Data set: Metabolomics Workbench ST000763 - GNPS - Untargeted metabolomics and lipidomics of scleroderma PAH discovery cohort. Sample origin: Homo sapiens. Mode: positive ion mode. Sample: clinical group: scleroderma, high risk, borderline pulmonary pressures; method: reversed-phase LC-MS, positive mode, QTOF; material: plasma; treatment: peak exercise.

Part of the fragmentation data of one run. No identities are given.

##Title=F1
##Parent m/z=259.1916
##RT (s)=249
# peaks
(84.087 : 5)
(98.977 : 9)
(158.014 : 100)
(181.016 : 8)
(199.003 : 33)
(199.033 : 33)

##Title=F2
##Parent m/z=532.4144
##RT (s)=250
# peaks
(119.084 : 6)
(133.070 : 11)
(165.088 : 5)
(171.109 : 13)
(233.187 : 19)
(259.155 : 43)
(313.282 : 9)
(329.218 : 22)
(351.261 : 100)
(352.241 : 5)
(352.261 : 94)
(352.274 : 18)
(412.241 : 15)
(412.280 : 40)
(472.329 : 16)
(497.285 : 5)
(497.354 : 38)
(497.385 : 49)
(515.350 : 42)
(515.372 : 11)
(515.396 : 6)
(515.424 : 42)

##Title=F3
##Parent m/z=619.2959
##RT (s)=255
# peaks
(88.116 : 1)
(117.011 : 2)
(305.089 : 1)
(361.157 : 1)
(417.225 : 1)
(463.173 : 1)
(473.290 : 1)
(533.224 : 2)
(559.117 : 1)
(563.230 : 5)
(589.282 : 12)
(617.321 : 1)
(619.292 : 100)

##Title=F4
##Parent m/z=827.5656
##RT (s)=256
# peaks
(100.111 : 5)
(149.018 : 7)
(184.072 : 23)
(185.083 : 12)
(279.161 : 14)
(304.020 : 6)
(391.169 : 6)
(391.287 : 40)
(392.288 : 42)
(413.266 : 25)
(420.317 : 8)
(436.343 : 89)
(437.163 : 6)
(437.196 : 32)
(437.304 : 7)
(437.342 : 100)
(478.396 : 8)
(638.371 : 6)
(664.361 : 26)
(701.452 : 8)
(703.710 : 6)
(741.403 : 6)
(765.384 : 12)
(767.401 : 28)
(767.470 : 83)
(783.374 : 9)
(783.463 : 15)
(810.538 : 9)

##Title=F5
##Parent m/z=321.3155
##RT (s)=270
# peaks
(55.061 : 15)
(83.086 : 25)
(84.079 : 24)
(88.114 : 67)
(95.085 : 26)
(123.109 : 22)
(127.088 : 30)
(152.125 : 25)
(171.113 : 35)
(196.105 : 28)
(234.146 : 31)
(235.152 : 41)
(238.113 : 94)
(238.155 : 63)
(238.166 : 52)
(238.183 : 21)
(262.978 : 44)
(279.147 : 45)
(279.175 : 45)
(279.220 : 22)
(303.226 : 47)
(303.309 : 100)
(304.165 : 35)

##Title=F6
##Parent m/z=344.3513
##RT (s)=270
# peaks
(88.114 : 3)
(98.985 : 6)
(152.061 : 6)
(174.993 : 9)
(215.027 : 6)
(233.038 : 3)
(251.003 : 8)
(327.008 : 13)
(327.078 : 100)
(327.198 : 7)
(344.347 : 69)

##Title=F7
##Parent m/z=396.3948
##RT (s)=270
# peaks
(59.062 : 100)
(88.112 : 3)
(321.322 : 7)
(338.337 : 9)
(351.335 : 4)
(378.230 : 4)
(379.192 : 4)
(379.309 : 3)
(396.393 : 78)

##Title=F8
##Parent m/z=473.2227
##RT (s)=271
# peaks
(147.020 : 11)
(147.117 : 4)
(165.030 : 5)
(210.992 : 3)
(229.003 : 5)
(305.034 : 5)
(361.096 : 12)
(417.158 : 100)
(473.221 : 46)

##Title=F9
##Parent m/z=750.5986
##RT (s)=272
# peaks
(184.075 : 11)
(360.314 : 3)
(413.263 : 100)

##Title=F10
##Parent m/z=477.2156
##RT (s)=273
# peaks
(159.080 : 3)
(213.164 : 4)
(215.143 : 12)
(223.051 : 18)
(243.174 : 5)
(271.205 : 21)
(279.113 : 32)
(305.032 : 18)
(335.176 : 62)
(361.095 : 44)
(417.157 : 100)
(477.214 : 7)

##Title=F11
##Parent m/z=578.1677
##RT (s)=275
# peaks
(301.028 : 5)
(317.049 : 5)
(425.022 : 6)
(465.046 : 37)
(481.081 : 100)
(522.105 : 78)
(525.465 : 5)
(543.470 : 19)
(560.471 : 4)
(561.486 : 45)
(578.169 : 82)

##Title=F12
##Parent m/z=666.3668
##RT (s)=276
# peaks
(453.121 : 3)
(509.182 : 13)
(565.247 : 9)
(621.308 : 100)
(666.366 : 89)

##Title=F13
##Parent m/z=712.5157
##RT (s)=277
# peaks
(88.112 : 28)
(89.116 : 16)
(92.075 : 3)
(509.200 : 6)
(621.318 : 61)
(621.349 : 5)
(625.328 : 3)
(643.280 : 9)
(643.305 : 9)
(644.283 : 11)
(694.326 : 8)
(694.360 : 45)
(694.381 : 10)
(712.514 : 100)

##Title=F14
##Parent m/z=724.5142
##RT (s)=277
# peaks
(102.128 : 60)
(103.132 : 20)
(104.072 : 3)
(184.074 : 12)
(621.309 : 8)
(622.298 : 5)
(622.317 : 10)
(623.315 : 35)
(667.207 : 9)
(683.229 : 100)

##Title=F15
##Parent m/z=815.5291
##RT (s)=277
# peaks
(184.074 : 38)
(194.116 : 9)
(194.125 : 15)
(195.100 : 5)
(195.123 : 21)
(195.147 : 7)
(195.162 : 7)
(195.175 : 14)
(219.174 : 65)
(334.181 : 19)
(552.341 : 8)
(643.291 : 100)
(755.275 : 5)
(755.459 : 9)

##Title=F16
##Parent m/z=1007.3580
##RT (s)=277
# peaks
(387.245 : 10)
(565.257 : 73)
(621.304 : 26)
(643.288 : 20)
(668.373 : 27)
(895.209 : 100)

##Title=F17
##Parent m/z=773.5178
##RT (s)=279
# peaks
(153.101 : 3)
(153.138 : 4)
(184.072 : 7)
(191.143 : 19)
(219.174 : 80)
(756.490 : 18)
(773.521 : 100)

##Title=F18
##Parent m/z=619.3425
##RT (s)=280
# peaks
(619.289 : 100)
(619.411 : 12)
(619.453 : 12)

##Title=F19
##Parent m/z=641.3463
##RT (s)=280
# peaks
(455.127 : 3)
(456.131 : 3)
(510.184 : 3)
(511.189 : 8)
(512.193 : 18)
(567.254 : 6)
(568.255 : 16)
(623.314 : 5)
(624.317 : 100)
(641.344 : 18)

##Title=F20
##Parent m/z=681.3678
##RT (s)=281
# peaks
(223.052 : 5)
(271.206 : 6)
(279.115 : 7)
(335.177 : 11)
(453.122 : 12)
(509.183 : 37)
(565.246 : 37)
(621.306 : 100)
(681.372 : 10)

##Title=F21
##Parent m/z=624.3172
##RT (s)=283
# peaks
(216.146 : 1)
(223.052 : 2)
(224.055 : 2)
(225.056 : 1)
(226.059 : 1)
(271.205 : 1)
(272.209 : 2)
(273.212 : 1)
(279.116 : 1)
(280.117 : 2)
(281.122 : 2)
(282.127 : 1)
(335.178 : 1)
(336.179 : 2)
(337.183 : 2)
(338.188 : 1)
(399.063 : 1)
(435.159 : 1)
(436.160 : 1)
(454.126 : 1)
(455.129 : 4)
(456.131 : 4)
(510.190 : 2)
(511.191 : 10)
(512.193 : 16)
(567.254 : 4)
(568.256 : 14)
(624.319 : 100)

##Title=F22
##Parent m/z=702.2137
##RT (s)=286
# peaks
(147.067 : 2)
(184.073 : 16)
(207.035 : 3)
(223.064 : 14)
(266.999 : 11)
(281.051 : 16)
(297.084 : 7)
(315.095 : 2)
(341.019 : 26)
(355.070 : 55)
(371.103 : 55)
(429.088 : 41)
(445.118 : 39)
(503.106 : 2)
(519.127 : 2)
(642.281 : 4)
(643.286 : 11)
(644.292 : 55)
(667.174 : 11)
(685.174 : 2)
(685.212 : 3)
(685.240 : 2)
(702.213 : 100)

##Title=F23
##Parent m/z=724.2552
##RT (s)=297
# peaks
(102.127 : 3)
(667.205 : 4)
(683.229 : 100)
(724.255 : 41)

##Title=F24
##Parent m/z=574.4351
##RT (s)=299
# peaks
(88.114 : 9)
(95.082 : 1)
(239.241 : 3)
(301.163 : 3)
(397.314 : 3)
(397.341 : 7)
(491.262 : 8)
(518.343 : 3)
(539.315 : 7)
(539.469 : 4)
(557.440 : 2)
(574.431 : 100)

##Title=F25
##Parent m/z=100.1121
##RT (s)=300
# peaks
(53.043 : 7)
(55.058 : 100)
(58.069 : 13)
(83.088 : 59)
(100.114 : 91)

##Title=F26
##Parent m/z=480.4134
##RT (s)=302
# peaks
(88.112 : 100)
(89.116 : 43)
(139.076 : 4)
(149.029 : 3)
(165.092 : 4)
(193.109 : 5)
(223.069 : 5)
(307.296 : 26)
(398.241 : 7)
(403.370 : 7)
(417.379 : 4)
(427.369 : 9)
(435.320 : 5)
(445.368 : 92)
(463.374 : 11)
(463.400 : 4)

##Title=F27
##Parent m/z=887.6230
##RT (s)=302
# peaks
(88.111 : 8)
(88.125 : 2)
(219.166 : 2)
(455.315 : 3)
(455.336 : 1)
(514.447 : 4)
(514.470 : 4)
(638.435 : 3)
(638.456 : 7)
(638.489 : 1)
(697.531 : 13)
(698.523 : 4)
(698.543 : 2)
(699.531 : 6)
(699.551 : 3)
(713.514 : 2)
(783.513 : 3)
(826.926 : 2)
(827.393 : 2)
(827.462 : 4)
(887.619 : 100)

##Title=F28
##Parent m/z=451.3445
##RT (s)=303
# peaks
(57.078 : 3)
(59.062 : 23)
(60.083 : 5)
(84.083 : 3)
(89.115 : 3)
(102.123 : 5)
(125.100 : 3)
(149.029 : 4)
(298.277 : 5)
(307.194 : 3)
(352.352 : 13)
(352.364 : 3)
(368.210 : 5)
(392.292 : 14)
(434.334 : 86)
(451.346 : 100)

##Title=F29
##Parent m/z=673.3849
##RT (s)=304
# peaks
(59.062 : 2)
(119.088 : 5)
(184.073 : 7)
(240.237 : 1)
(385.298 : 3)
(387.283 : 5)
(387.299 : 7)
(388.311 : 4)
(497.279 : 1)
(503.365 : 9)
(504.343 : 5)
(522.387 : 16)
(548.031 : 3)
(603.144 : 8)
(613.416 : 4)
(615.169 : 4)
(643.475 : 1)
(656.435 : 12)
(656.466 : 9)
(673.375 : 100)

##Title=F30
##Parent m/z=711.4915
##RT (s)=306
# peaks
(59.062 : 100)
(59.073 : 31)
(88.112 : 31)
(184.075 : 33)

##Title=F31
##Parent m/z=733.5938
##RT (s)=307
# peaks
(124.996 : 3)
(133.087 : 4)
(184.073 : 100)
(414.297 : 23)
(548.340 : 7)
(592.455 : 7)
(675.507 : 4)
(675.540 : 41)
(698.562 : 5)
(698.586 : 8)
(715.554 : 12)
(716.559 : 5)

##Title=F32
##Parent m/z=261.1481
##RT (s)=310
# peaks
(88.111 : 24)
(98.975 : 100)
(99.977 : 15)
(99.988 : 11)
(140.006 : 26)
(141.042 : 17)
(158.992 : 14)
(159.003 : 23)
(159.032 : 9)
(159.048 : 37)
(160.001 : 34)
(160.035 : 39)
(201.109 : 10)
(244.130 : 23)

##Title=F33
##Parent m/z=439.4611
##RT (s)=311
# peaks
(59.064 : 6)
(84.084 : 7)
(88.114 : 100)
(97.098 : 7)
(102.130 : 6)
(149.022 : 3)
(150.028 : 15)
(151.031 : 3)
(239.144 : 9)
(239.167 : 6)
(240.153 : 9)
(269.183 : 6)
(338.218 : 10)
(352.186 : 3)
(352.357 : 51)
(352.380 : 3)
(379.058 : 7)
(379.260 : 11)
(379.283 : 18)
(379.312 : 11)
(422.351 : 8)
(439.459 : 54)

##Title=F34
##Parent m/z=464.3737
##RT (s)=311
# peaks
(73.079 : 2)
(74.098 : 73)
(84.081 : 2)
(88.110 : 9)
(149.022 : 14)
(165.037 : 3)
(171.132 : 3)
(275.163 : 3)
(321.183 : 2)
(322.181 : 2)
(343.026 : 4)
(363.220 : 11)
(381.206 : 4)
(381.231 : 9)
(417.329 : 4)
(419.322 : 10)
(447.339 : 11)
(464.380 : 100)

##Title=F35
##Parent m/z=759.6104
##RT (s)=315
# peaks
(184.073 : 25)
(701.559 : 100)

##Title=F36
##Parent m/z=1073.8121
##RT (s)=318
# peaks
(540.485 : 4)
(643.319 : 4)
(664.435 : 3)
(664.470 : 18)
(665.469 : 4)
(683.401 : 4)
(707.592 : 4)
(721.434 : 3)
(723.542 : 97)
(724.511 : 6)
(724.560 : 11)
(726.523 : 5)
(1055.757 : 18)
(1073.803 : 100)

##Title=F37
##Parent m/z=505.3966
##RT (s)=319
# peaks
(59.064 : 33)
(74.097 : 1)
(88.114 : 2)
(115.085 : 3)
(115.123 : 2)
(251.140 : 1)
(251.167 : 1)
(295.187 : 1)
(322.196 : 1)
(339.171 : 6)
(392.272 : 5)
(403.359 : 3)
(414.751 : 1)
(422.239 : 6)
(422.289 : 4)
(422.312 : 2)
(427.279 : 1)
(445.365 : 7)
(445.382 : 2)
(463.367 : 1)
(487.438 : 4)
(488.324 : 3)
(503.789 : 2)
(505.400 : 100)

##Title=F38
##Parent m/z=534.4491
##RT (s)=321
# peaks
(88.114 : 82)
(143.155 : 10)
(397.054 : 7)
(427.091 : 3)
(439.133 : 10)
(493.214 : 23)
(499.225 : 3)
(517.419 : 3)
(534.452 : 100)

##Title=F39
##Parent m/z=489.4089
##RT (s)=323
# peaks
(59.062 : 13)
(133.089 : 2)
(317.111 : 5)
(429.383 : 7)
(431.361 : 5)
(472.338 : 3)
(489.405 : 100)

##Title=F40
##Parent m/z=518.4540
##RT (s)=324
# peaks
(83.088 : 4)
(88.114 : 47)
(143.147 : 4)
(431.361 : 5)
(483.391 : 10)
(518.451 : 100)

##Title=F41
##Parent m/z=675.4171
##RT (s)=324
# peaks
(184.074 : 12)
(285.132 : 1)
(675.418 : 100)

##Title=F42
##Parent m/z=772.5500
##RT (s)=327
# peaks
(184.073 : 10)
(496.340 : 1)
(529.475 : 1)
(652.463 : 1)
(652.503 : 1)
(653.454 : 1)
(653.477 : 1)
(711.552 : 1)
(712.546 : 12)
(713.460 : 1)
(737.523 : 1)
(741.544 : 1)
(770.080 : 1)
(772.546 : 100)

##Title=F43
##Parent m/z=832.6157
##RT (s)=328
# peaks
(184.074 : 35)
(563.357 : 5)
(647.447 : 22)
(676.457 : 5)
(687.484 : 13)
(711.536 : 4)
(731.543 : 8)
(750.560 : 8)
(772.565 : 4)
(774.563 : 100)
(788.509 : 3)

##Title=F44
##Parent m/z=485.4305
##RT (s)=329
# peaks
(59.062 : 48)
(213.013 : 3)
(467.468 : 8)
(485.424 : 100)

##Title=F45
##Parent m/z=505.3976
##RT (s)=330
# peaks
(59.062 : 33)
(115.119 : 1)
(324.953 : 1)
(505.404 : 100)

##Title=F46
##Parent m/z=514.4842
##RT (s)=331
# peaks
(88.114 : 80)
(89.111 : 5)
(413.262 : 14)
(479.445 : 18)
(514.482 : 100)

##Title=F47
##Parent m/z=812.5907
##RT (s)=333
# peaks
(184.072 : 29)
(569.447 : 7)
(625.513 : 6)
(626.523 : 24)
(627.527 : 58)
(627.564 : 4)
(693.454 : 4)
(727.572 : 5)
(752.519 : 26)
(754.537 : 97)
(794.591 : 18)
(812.597 : 100)

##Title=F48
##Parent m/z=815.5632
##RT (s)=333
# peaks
(184.072 : 4)
(184.091 : 2)
(219.174 : 16)
(233.185 : 4)
(413.255 : 1)
(517.287 : 2)
(575.492 : 2)
(609.283 : 3)
(625.506 : 3)
(626.519 : 12)
(626.543 : 1)
(632.472 : 1)
(728.578 : 1)
(732.528 : 3)
(741.550 : 2)
(748.500 : 1)
(753.527 : 7)
(756.449 : 1)
(756.473 : 1)
(756.491 : 1)
(757.544 : 3)
(784.488 : 2)
(798.503 : 1)
(798.555 : 6)
(815.555 : 100)

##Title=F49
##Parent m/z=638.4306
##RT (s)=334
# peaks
(88.113 : 29)
(271.207 : 1)
(279.113 : 1)
(335.176 : 1)
(453.117 : 2)
(509.184 : 6)
(565.250 : 5)
(621.308 : 30)
(638.431 : 100)

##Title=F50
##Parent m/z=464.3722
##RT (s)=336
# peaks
(74.099 : 68)
(88.112 : 5)
(141.165 : 2)
(149.025 : 36)
(207.033 : 2)
(289.182 : 5)
(307.185 : 3)
(336.189 : 4)
(377.263 : 3)
(405.381 : 6)
(429.368 : 12)
(446.415 : 7)
(447.107 : 10)
(447.350 : 57)
(464.368 : 100)

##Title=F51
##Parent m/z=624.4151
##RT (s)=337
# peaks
(74.100 : 15)
(88.112 : 6)
(133.066 : 13)
(287.270 : 1)
(323.293 : 3)
(473.359 : 24)
(589.463 : 5)
(607.419 : 8)
(607.457 : 7)
(624.420 : 100)
